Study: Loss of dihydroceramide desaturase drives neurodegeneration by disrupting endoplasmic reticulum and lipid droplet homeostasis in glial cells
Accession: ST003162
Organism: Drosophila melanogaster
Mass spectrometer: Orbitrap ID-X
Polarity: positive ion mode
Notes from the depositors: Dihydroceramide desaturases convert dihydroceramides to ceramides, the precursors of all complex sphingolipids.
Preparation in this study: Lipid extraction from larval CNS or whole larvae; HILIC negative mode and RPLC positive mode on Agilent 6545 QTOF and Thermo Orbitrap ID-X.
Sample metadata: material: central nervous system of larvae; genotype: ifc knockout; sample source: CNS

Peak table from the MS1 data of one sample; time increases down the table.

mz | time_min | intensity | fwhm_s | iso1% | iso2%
902.404 | 14.53 | 5.5e4 | 7 | - | -
726.446 | 14.53 | 5.2e4 | 7 | 48 | -
908.419 | 14.53 | 1.5e5 | 9 | - | -
887.440 | 14.53 | 1.1e5 | 8 | 24 | -
1397.956 | 14.53 | 5.2e4 | 5 | 114 | 49
795.451 | 14.54 | 4.3e4 | 8 | 54 | -
712.480 | 14.55 | 1.2e5 | 8 | 24 | -
1290.948 | 14.55 | 4.0e4 | 5 | - | -
886.437 | 14.55 | 2.4e5 | 9 | - | -
931.404 | 14.55 | 4.8e4 | 9 | - | -
645.476 | 14.56 | 1.0e5 | 8 | 78 | -
817.433 | 14.56 | 7.7e4 | 9 | 53 | -
952.383 | 14.56 | 5.4e4 | 9 | - | -
470.420 | 14.57 | 7.7e4 | 13 | 32 | -
909.422 | 14.57 | 7.0e4 | 8 | 40 | -
1289.944 | 14.57 | 5.3e4 | 5 | - | -
512.416 | 14.58 | 4.9e4 | 163 | - | -
504.445 | 14.59 | 1.7e5 | 3 | - | -
608.489 | 14.59 | 8.3e4 | 5 | 42 | -
327.895 | 14.59 | 5.5e4 | 5 | - | -
532.476 | 14.59 | 4.9e4 | 3 | - | -
546.492 | 14.60 | 2.7e5 | 4 | 34 | -
460.390 | 14.60 | 1.4e5 | 5 | 18 | -
456.828 | 14.60 | 4.4e4 | 4 | - | -
503.424 | 14.60 | 4.2e4 | 3 | - | -
422.384 | 14.60 | 4.0e4 | 6 | - | -
412.864 | 14.60 | 7.6e4 | 6 | - | -
740.520 | 14.60 | 4.2e4 | 3 | - | -
462.845 | 14.61 | 6.4e4 | 5 | - | -
594.845 | 14.61 | 6.1e4 | 5 | - | -
505.448 | 14.61 | 4.8e4 | 4 | - | -
804.490 | 14.61 | 4.7e4 | 8 | - | -
808.570 | 14.61 | 4.7e4 | 5 | - | -
532.386 | 14.61 | 4.6e4 | 2 | - | -
560.507 | 14.62 | 1.8e5 | 4 | 43 | -
572.437 | 14.62 | 8.4e4 | 164 | - | -
614.484 | 14.62 | 4.7e4 | 29 | - | -
424.363 | 14.62 | 4.6e4 | 29 | - | -
1254.838 | 14.62 | 6.7e4 | 3 | 71 | -
760.463 | 14.62 | 5.5e4 | 7 | - | -
432.281 | 14.62 | 5.0e4 | 2 | - | -
371.316 | 14.63 | 6.3e4 | 1 | - | -
656.400 | 14.63 | 4.5e4 | 2 | - | -
792.568 | 14.63 | 9.6e4 | 35 | 38 | -
482.405 | 14.63 | 7.2e4 | 165 | - | -
949.281 | 14.64 | 7.9e4 | 3 | - | -
484.384 | 14.64 | 6.3e4 | 140 | - | -
440.358 | 14.64 | 6.1e4 | 2 | - | -
764.544 | 14.65 | 2.6e5 | 8 | - | -
645.523 | 14.65 | 1.7e5 | 9 | - | -
575.503 | 14.65 | 1.5e5 | 4 | - | -
769.499 | 14.65 | 7.4e4 | 3 | - | -
1226.807 | 14.65 | 2.5e5 | 5 | 88 | -
592.488 | 14.65 | 6.4e4 | 3 | - | -
769.602 | 14.66 | 1.3e5 | 6 | - | -
641.492 | 14.66 | 9.7e4 | 4 | - | -
562.450 | 14.67 | 2.3e5 | 7 | - | -
1218.891 | 14.67 | 2.2e5 | 3 | 65 | -
591.456 | 14.67 | 1.8e5 | 4 | - | -
663.479 | 14.67 | 1.1e5 | 8 | - | -
905.317 | 14.67 | 1.0e5 | 5 | - | -
611.348 | 14.67 | 1.3e5 | 7 | - | -
648.524 | 14.67 | 9.7e4 | 5 | - | -
1281.734 | 14.67 | 8.2e4 | 3 | - | -
927.300 | 14.68 | 1.2e5 | 7 | - | -
660.560 | 14.68 | 1.1e5 | 5 | - | -
650.502 | 14.68 | 7.8e4 | 5 | - | -
768.599 | 14.68 | 2.6e5 | 5 | - | -
729.354 | 14.68 | 2.4e5 | 5 | 63 | -
607.496 | 14.68 | 1.6e5 | 6 | - | -
602.482 | 14.68 | 7.1e4 | 5 | - | -
662.475 | 14.69 | 2.6e5 | 8 | - | -
621.377 | 14.69 | 1.8e5 | 5 | - | -
773.317 | 14.69 | 1.6e5 | 6 | 52 | -
1316.927 | 14.70 | 2.2e5 | 4 | 86 | 42
571.361 | 14.70 | 1.8e5 | 8 | 36 | -
636.530 | 14.70 | 1.7e5 | 5 | - | -
683.347 | 14.70 | 1.3e5 | 6 | - | -
273.188 | 14.70 | 1.2e5 | 5 | - | -
618.482 | 14.70 | 2.6e5 | 9 | - | -
638.367 | 14.70 | 2.4e5 | 7 | - | -
831.586 | 14.70 | 1.7e5 | 8 | - | -
745.319 | 14.70 | 1.4e5 | 6 | - | -
887.649 | 14.70 | 6.7e4 | 6 | - | -
700.338 | 14.71 | 6.4e4 | 4 | - | -
493.354 | 14.71 | 9.1e4 | 5 | - | -
513.386 | 14.71 | 6.4e4 | 3 | - | -
535.420 | 14.72 | 1.8e5 | 4 | - | -
346.213 | 14.72 | 1.1e5 | 6 | - | -
789.537 | 14.73 | 1.5e5 | 8 | - | -
752.339 | 14.73 | 1.4e5 | 7 | - | -
630.512 | 14.73 | 5.9e4 | 4 | - | -
767.301 | 14.73 | 1.0e5 | 8 | - | -
592.489 | 14.73 | 6.6e4 | 11 | - | -
858.295 | 14.73 | 5.6e4 | 2 | - | -
591.456 | 14.74 | 1.1e5 | 2 | - | -
962.492 | 14.74 | 7.0e4 | 4 | - | -
830.492 | 14.74 | 1.4e5 | 7 | 48 | -
779.539 | 14.74 | 9.0e4 | 4 | - | -
658.509 | 14.74 | 5.9e4 | 3 | - | -
452.395 | 14.74 | 5.0e4 | 33 | - | -
720.545 | 14.74 | 4.7e4 | 3 | - | -
360.363 | 14.74 | 4.5e4 | 8 | - | -
641.492 | 14.75 | 9.1e4 | 3 | - | -
607.508 | 14.75 | 6.0e4 | 3 | - | -
584.473 | 14.75 | 4.7e4 | 43 | - | -
432.281 | 14.75 | 4.7e4 | 5 | - | -
769.499 | 14.76 | 7.7e4 | 4 | - | -
1006.455 | 14.76 | 6.5e4 | 4 | - | -
726.530 | 14.76 | 1.2e5 | 4 | - | -
1154.749 | 14.76 | 1.2e5 | 4 | 76 | -
397.347 | 14.76 | 6.5e4 | 5 | - | -
699.502 | 14.76 | 5.7e4 | 2 | - | -
769.581 | 14.76 | 5.3e4 | 3 | - | -
424.363 | 14.76 | 5.2e4 | 4 | - | -
698.556 | 14.77 | 2.5e5 | 5 | 56 | 16
765.547 | 14.77 | 1.5e5 | 3 | - | -
747.517 | 14.77 | 5.4e4 | 5 | - | -
339.345 | 14.77 | 4.3e4 | 17 | - | -
333.335 | 14.77 | 4.2e4 | 2 | - | -
494.493 | 14.77 | 4.1e4 | 4 | - | -
761.516 | 14.77 | 3.9e4 | 4 | - | -
601.519 | 14.78 | 2.7e5 | 5 | 48 | -
732.545 | 14.78 | 8.7e4 | 6 | - | -
1122.860 | 14.78 | 4.1e4 | 4 | - | -
512.504 | 14.78 | 1.9e5 | 4 | 41 | -
380.339 | 14.78 | 1.5e5 | 5 | - | -
883.530 | 14.78 | 1.2e5 | 5 | 54 | -
698.499 | 14.78 | 9.4e4 | 5 | - | -
610.577 | 14.78 | 8.7e4 | 12 | - | -
352.935 | 14.78 | 7.7e4 | 26 | - | -
1099.785 | 14.79 | 1.6e5 | 4 | 67 | 37
906.606 | 14.79 | 9.3e4 | 5 | 65 | -
638.809 | 14.79 | 4.3e4 | 6 | - | -
696.538 | 14.79 | 2.8e5 | 4 | 53 | -
861.549 | 14.79 | 2.1e5 | 4 | 57 | -
606.476 | 14.79 | 9.0e4 | 4 | - | -
681.494 | 14.79 | 8.1e4 | 5 | - | -
540.447 | 14.79 | 5.7e4 | 38 | - | -
274.976 | 14.79 | 4.8e4 | 32 | - | -
277.927 | 14.79 | 4.5e4 | 31 | - | -
298.347 | 14.79 | 4.4e4 | 5 | - | -
905.513 | 14.79 | 3.9e4 | 3 | - | -
595.460 | 14.80 | 1.2e5 | 5 | 26 | -
1226.807 | 14.80 | 4.9e4 | 4 | 89 | -
1094.828 | 14.80 | 4.5e4 | 4 | - | -
881.584 | 14.80 | 4.1e4 | 4 | - | -
792.538 | 14.81 | 4.6e4 | 7 | - | -
767.330 | 14.81 | 4.0e4 | 4 | - | -
590.445 | 14.81 | 8.2e4 | 3 | - | -
1110.824 | 14.81 | 6.5e4 | 3 | 87 | -
1254.839 | 14.81 | 4.8e4 | 4 | - | -
866.575 | 14.81 | 4.6e4 | 7 | - | -
605.456 | 14.82 | 1.6e5 | 5 | 42 | -
567.428 | 14.82 | 7.7e4 | 5 | - | -
1115.780 | 14.82 | 6.4e4 | 5 | 70 | 30
661.518 | 14.82 | 6.1e4 | 5 | - | -
461.273 | 14.82 | 4.7e4 | 12 | - | -
576.450 | 14.83 | 1.1e5 | 4 | - | -
210.134 | 14.83 | 1.0e5 | 49 | - | -
564.462 | 14.83 | 4.8e4 | 5 | - | -
417.330 | 14.84 | 5.0e4 | 5 | - | -
573.488 | 14.85 | 1.4e5 | 6 | - | -
934.434 | 14.85 | 1.3e5 | 7 | - | -
801.612 | 14.85 | 9.1e4 | 7 | - | -
1428.006 | 14.85 | 5.9e4 | 5 | 88 | 40
767.557 | 14.85 | 4.4e4 | 25 | - | -
1088.416 | 14.85 | 4.1e4 | 5 | - | -
810.557 | 14.86 | 4.0e4 | 29 | - | -
815.627 | 14.86 | 9.7e4 | 7 | - | -
738.495 | 14.86 | 7.1e4 | 6 | 20 | -
843.448 | 14.87 | 6.5e4 | 7 | 50 | -
758.471 | 14.88 | 2.3e5 | 7 | 48 | 11
890.471 | 14.88 | 8.4e4 | 7 | 49 | 19
935.438 | 14.88 | 5.9e4 | 7 | - | -
802.615 | 14.88 | 5.0e4 | 5 | - | -
928.420 | 14.88 | 3.9e4 | 7 | 56 | -
752.462 | 14.88 | 3.9e4 | 5 | - | -
912.453 | 14.88 | 1.5e5 | 7 | 49 | 11
956.416 | 14.88 | 1.0e5 | 6 | - | -
978.398 | 14.88 | 5.8e4 | 7 | 40 | -
574.491 | 14.88 | 5.7e4 | 6 | - | -
766.533 | 14.88 | 5.6e4 | 4 | - | -
816.631 | 14.88 | 4.8e4 | 5 | - | -
950.400 | 14.89 | 5.8e4 | 5 | 32 | -
766.553 | 14.91 | 6.8e4 | 29 | - | -
724.507 | 14.91 | 5.7e4 | 27 | - | -
804.551 | 14.92 | 1.4e5 | 12 | 51 | 16
470.420 | 14.92 | 8.7e4 | 25 | 33 | -
594.845 | 14.94 | 6.1e4 | 22 | - | -
790.559 | 14.95 | 8.5e4 | 5 | 51 | -
1034.797 | 14.95 | 8.1e4 | 7 | - | -
980.515 | 14.95 | 4.6e4 | 7 | 43 | -
412.864 | 14.96 | 6.8e4 | 32 | - | -
517.903 | 14.97 | 1.1e5 | 8 | - | -
304.888 | 14.97 | 4.4e4 | 31 | - | -
374.917 | 14.98 | 7.0e4 | 32 | - | -
1035.800 | 14.98 | 4.6e4 | 8 | 43 | -
766.523 | 14.99 | 2.3e5 | 6 | 44 | 13
242.917 | 14.99 | 2.0e5 | 32 | - | -
518.404 | 14.99 | 8.8e4 | 7 | 14 | -
808.510 | 14.99 | 7.9e4 | 7 | 55 | 21
616.827 | 15.00 | 5.1e4 | 20 | - | -
752.603 | 15.01 | 1.0e5 | 6 | 51 | -
396.899 | 15.01 | 1.6e5 | 33 | - | -
462.845 | 15.01 | 1.0e5 | 25 | - | -
282.906 | 15.01 | 5.4e4 | 32 | - | -
220.935 | 15.02 | 2.4e5 | 32 | - | -
327.895 | 15.02 | 8.2e4 | 31 | - | -
434.846 | 15.02 | 7.7e4 | 29 | - | -
264.899 | 15.02 | 6.8e4 | 31 | - | -
572.863 | 15.02 | 6.3e4 | 31 | - | -
456.828 | 15.03 | 4.7e4 | 31 | - | -
321.878 | 15.03 | 4.1e4 | 31 | - | -
392.331 | 15.03 | 1.9e5 | 7 | 30 | -
440.863 | 15.03 | 1.5e5 | 31 | - | -
676.491 | 15.04 | 2.8e5 | 6 | 38 | 10
418.881 | 15.04 | 1.9e5 | 30 | - | -
564.462 | 15.04 | 4.1e4 | 6 | - | -
224.907 | 15.05 | 4.6e4 | 13 | - | -
422.399 | 15.06 | 1.2e5 | 7 | 30 | -
774.528 | 15.07 | 1.3e5 | 6 | 49 | 14
664.491 | 15.07 | 6.4e4 | 7 | 42 | -
592.494 | 15.07 | 5.6e4 | 5 | - | -
447.345 | 15.08 | 4.2e4 | 19 | - | -
253.239 | 15.08 | 4.8e4 | 17 | - | -
573.488 | 15.09 | 1.2e5 | 7 | 45 | -
950.400 | 15.10 | 5.0e4 | 7 | 55 | -
798.459 | 15.10 | 4.5e4 | 6 | - | -
502.316 | 15.10 | 4.4e4 | 32 | 40 | -
972.383 | 15.10 | 4.2e4 | 6 | 44 | -
758.471 | 15.10 | 2.9e5 | 7 | 44 | 9
912.452 | 15.10 | 1.7e5 | 7 | - | -
843.448 | 15.10 | 9.2e4 | 7 | - | -
752.461 | 15.10 | 4.1e4 | 7 | 35 | -
728.520 | 15.11 | 1.1e5 | 7 | 39 | -
956.416 | 15.11 | 9.8e4 | 7 | 50 | -
1428.005 | 15.11 | 6.2e4 | 4 | 80 | 49
821.466 | 15.11 | 4.6e4 | 6 | 50 | -
1132.379 | 15.11 | 4.0e4 | 6 | - | -
1110.398 | 15.11 | 3.9e4 | 8 | 50 | -
801.611 | 15.12 | 9.8e4 | 7 | 52 | 19
928.421 | 15.12 | 4.4e4 | 7 | 50 | -
654.530 | 15.12 | 2.8e5 | 5 | 45 | 11
934.434 | 15.12 | 1.4e5 | 6 | 43 | 12
815.627 | 15.12 | 1.0e5 | 6 | 46 | 17
890.471 | 15.12 | 9.5e4 | 6 | 45 | -
913.456 | 15.12 | 8.4e4 | 7 | 32 | -
978.398 | 15.12 | 6.0e4 | 7 | 61 | -
820.441 | 15.12 | 4.4e4 | 7 | 47 | -
682.562 | 15.13 | 1.5e5 | 6 | 43 | 13
844.451 | 15.13 | 4.5e4 | 6 | - | -
780.569 | 15.13 | 4.3e4 | 19 | - | -
759.565 | 15.13 | 4.3e4 | 5 | - | -
225.207 | 15.14 | 6.2e4 | 31 | 15 | -
659.484 | 15.14 | 4.4e4 | 6 | - | -
770.569 | 15.16 | 1.8e5 | 7 | 46 | -
645.476 | 15.19 | 6.2e4 | 6 | 65 | -
719.227 | 15.23 | 4.1e4 | 6 | 45 | -
928.560 | 15.23 | 1.2e5 | 7 | - | -
942.576 | 15.23 | 4.0e4 | 7 | - | -
702.507 | 15.24 | 2.8e5 | 9 | 49 | -
724.488 | 15.24 | 4.7e4 | 7 | 34 | -
716.229 | 15.25 | 2.3e5 | 5 | 58 | 37
886.513 | 15.25 | 1.2e5 | 8 | 58 | 26
929.563 | 15.25 | 8.8e4 | 6 | - | -
744.260 | 15.25 | 6.6e4 | 5 | 53 | 48
648.496 | 15.25 | 5.7e4 | 5 | - | -
743.240 | 15.25 | 4.5e4 | 4 | - | -
699.502 | 15.26 | 2.8e5 | 6 | - | -
782.593 | 15.26 | 2.6e5 | 5 | - | -
754.561 | 15.26 | 1.7e5 | 4 | 63 | -
649.528 | 15.26 | 1.6e5 | 10 | 36 | -
739.525 | 15.26 | 1.2e5 | 5 | - | -
725.510 | 15.26 | 1.1e5 | 5 | 29 | -
690.507 | 15.26 | 9.8e4 | 9 | 40 | -
858.666 | 15.26 | 7.2e4 | 6 | 52 | 35
859.484 | 15.26 | 6.3e4 | 9 | - | -
960.450 | 15.26 | 4.7e4 | 5 | - | -
783.596 | 15.28 | 1.4e5 | 5 | 26 | -
784.486 | 15.28 | 1.2e5 | 8 | 52 | -
681.472 | 15.28 | 8.0e4 | 6 | - | -
858.482 | 15.28 | 7.7e4 | 9 | - | -
939.471 | 15.28 | 4.3e4 | 5 | - | -
705.519 | 15.28 | 4.1e4 | 33 | - | -
700.505 | 15.29 | 7.6e4 | 5 | - | -
743.531 | 15.29 | 7.3e4 | 6 | - | -
882.516 | 15.30 | 9.5e4 | 6 | - | -
841.643 | 15.30 | 8.5e4 | 4 | 54 | -
1413.017 | 15.30 | 7.5e4 | 3 | 72 | -
938.468 | 15.30 | 6.9e4 | 7 | - | -
1494.048 | 15.30 | 6.7e4 | 5 | - | -
875.495 | 15.30 | 6.4e4 | 4 | - | -
839.555 | 15.30 | 6.4e4 | 7 | - | -
861.491 | 15.30 | 6.0e4 | 9 | - | -
1035.493 | 15.30 | 5.4e4 | 8 | - | -
828.630 | 15.30 | 4.7e4 | 5 | - | -
864.525 | 15.30 | 4.7e4 | 1 | - | -
368.389 | 15.30 | 4.3e4 | 5 | - | -
814.492 | 15.30 | 4.2e4 | 7 | - | -
907.498 | 15.30 | 4.0e4 | 10 | - | -
924.491 | 15.30 | 3.9e4 | 5 | - | -
823.526 | 15.31 | 1.4e5 | 9 | - | -
975.466 | 15.31 | 6.3e4 | 2 | - | -
916.486 | 15.31 | 5.6e4 | 5 | - | -
792.613 | 15.32 | 1.5e5 | 6 | - | -
733.518 | 15.32 | 1.5e5 | 7 | - | -
881.512 | 15.32 | 1.0e5 | 8 | - | -
884.493 | 15.32 | 9.4e4 | 8 | 48 | -
924.650 | 15.32 | 7.3e4 | 8 | - | -
843.017 | 15.32 | 6.0e4 | 5 | - | -
1057.476 | 15.32 | 5.4e4 | 5 | - | -
788.529 | 15.32 | 4.3e4 | 4 | - | -
969.450 | 15.32 | 4.3e4 | 10 | - | -
806.477 | 15.32 | 4.1e4 | 9 | - | -
1472.067 | 15.32 | 2.4e5 | 4 | 82 | 37
816.506 | 15.32 | 1.9e5 | 9 | - | -
778.597 | 15.32 | 1.7e5 | 6 | 29 | -
743.544 | 15.32 | 1.6e5 | 7 | 56 | -
1121.311 | 15.32 | 1.1e5 | 5 | - | -
792.568 | 15.32 | 8.5e4 | 43 | - | -
1495.052 | 15.32 | 7.9e4 | 3 | - | -
827.627 | 15.32 | 7.5e4 | 6 | - | -
599.504 | 15.32 | 7.4e4 | 4 | - | -
861.537 | 15.32 | 6.2e4 | 7 | - | -
750.587 | 15.32 | 5.4e4 | 4 | - | -
861.993 | 15.32 | 5.3e4 | 7 | - | -
600.507 | 15.32 | 4.8e4 | 4 | - | -
1163.298 | 15.32 | 4.6e4 | 6 | 110 | -
478.439 | 15.32 | 4.6e4 | 6 | - | -
832.505 | 15.32 | 4.5e4 | 42 | - | -
1124.792 | 15.32 | 4.5e4 | 5 | - | -
755.037 | 15.33 | 2.8e5 | 7 | - | -
1109.818 | 15.33 | 1.4e5 | 4 | - | -
785.521 | 15.33 | 6.4e4 | 4 | 66 | -
813.497 | 15.33 | 5.8e4 | 10 | - | -
863.592 | 15.33 | 5.8e4 | 7 | - | -
901.483 | 15.33 | 5.5e4 | 9 | - | -
1216.773 | 15.33 | 4.0e4 | 2 | - | -
1475.590 | 15.33 | 4.0e4 | 2 | - | -
733.587 | 15.34 | 2.8e5 | 5 | 20 | -
908.517 | 15.34 | 1.5e5 | 8 | - | -
751.526 | 15.34 | 1.2e5 | 4 | 45 | -
1486.079 | 15.34 | 6.9e4 | 4 | 117 | -
1227.770 | 15.34 | 4.5e4 | 3 | - | -
1220.286 | 15.34 | 4.4e4 | 6 | - | -
833.496 | 15.34 | 9.2e4 | 9 | 46 | -
1121.813 | 15.34 | 7.6e4 | 3 | - | -
385.754 | 15.34 | 7.0e4 | 3 | - | -
851.001 | 15.34 | 5.4e4 | 6 | 83 | -
1230.774 | 15.34 | 4.9e4 | 3 | - | -
760.463 | 15.34 | 4.7e4 | 19 | - | -
840.011 | 15.34 | 4.6e4 | 5 | - | -
794.016 | 15.34 | 4.5e4 | 4 | - | -
1162.795 | 15.34 | 4.0e4 | 4 | - | -
708.577 | 15.35 | 2.0e5 | 8 | - | -
1109.316 | 15.35 | 9.5e4 | 5 | 80 | -
862.589 | 15.35 | 9.1e4 | 7 | - | -
1110.821 | 15.35 | 6.9e4 | 3 | - | -
865.001 | 15.35 | 6.4e4 | 9 | - | -
805.642 | 15.35 | 6.4e4 | 6 | 57 | -
685.501 | 15.35 | 5.9e4 | 7 | - | -
852.509 | 15.35 | 4.6e4 | 9 | - | -
744.046 | 15.35 | 1.8e5 | 7 | - | -
771.513 | 15.35 | 1.8e5 | 5 | 26 | -
817.509 | 15.35 | 1.1e5 | 9 | - | -
752.029 | 15.35 | 1.0e5 | 6 | 54 | -
946.465 | 15.35 | 9.2e4 | 10 | - | -
909.521 | 15.35 | 8.2e4 | 7 | - | -
1219.282 | 15.35 | 6.2e4 | 3 | - | -
756.040 | 15.35 | 5.5e4 | 6 | - | -
1208.289 | 15.35 | 5.1e4 | 4 | 151 | -
579.526 | 15.35 | 4.9e4 | 7 | - | -
854.010 | 15.36 | 8.6e4 | 7 | - | -
841.519 | 15.36 | 7.3e4 | 10 | - | -
850.500 | 15.36 | 5.8e4 | 7 | - | -
750.624 | 15.36 | 5.8e4 | 7 | 48 | -
855.487 | 15.36 | 5.7e4 | 8 | - | -
954.487 | 15.36 | 5.5e4 | 8 | - | -
824.530 | 15.36 | 5.1e4 | 7 | - | -
1117.801 | 15.36 | 4.8e4 | 4 | - | -
1150.426 | 15.36 | 4.6e4 | 11 | - | -
1219.783 | 15.36 | 4.4e4 | 7 | 79 | -
1036.496 | 15.36 | 4.0e4 | 3 | - | -
974.463 | 15.37 | 1.4e5 | 11 | - | -
1120.308 | 15.37 | 1.1e5 | 4 | 99 | -
968.448 | 15.37 | 8.4e4 | 9 | - | -
1106.463 | 15.37 | 7.7e4 | 5 | - | -
1128.445 | 15.37 | 7.1e4 | 12 | - | -
786.021 | 15.37 | 5.0e4 | 6 | - | -
686.504 | 15.37 | 3.9e4 | 4 | - | -
812.494 | 15.38 | 1.3e5 | 9 | - | -
853.508 | 15.38 | 1.1e5 | 9 | - | -
864.499 | 15.38 | 8.4e4 | 3 | - | -
537.881 | 15.38 | 3.9e4 | 5 | - | -
960.466 | 15.38 | 4.6e4 | 2 | - | -
953.484 | 15.39 | 1.6e5 | 10 | - | -
709.581 | 15.39 | 9.0e4 | 7 | - | -
897.471 | 15.40 | 4.5e4 | 8 | - | -
1238.843 | 15.40 | 6.2e4 | 5 | 85 | -
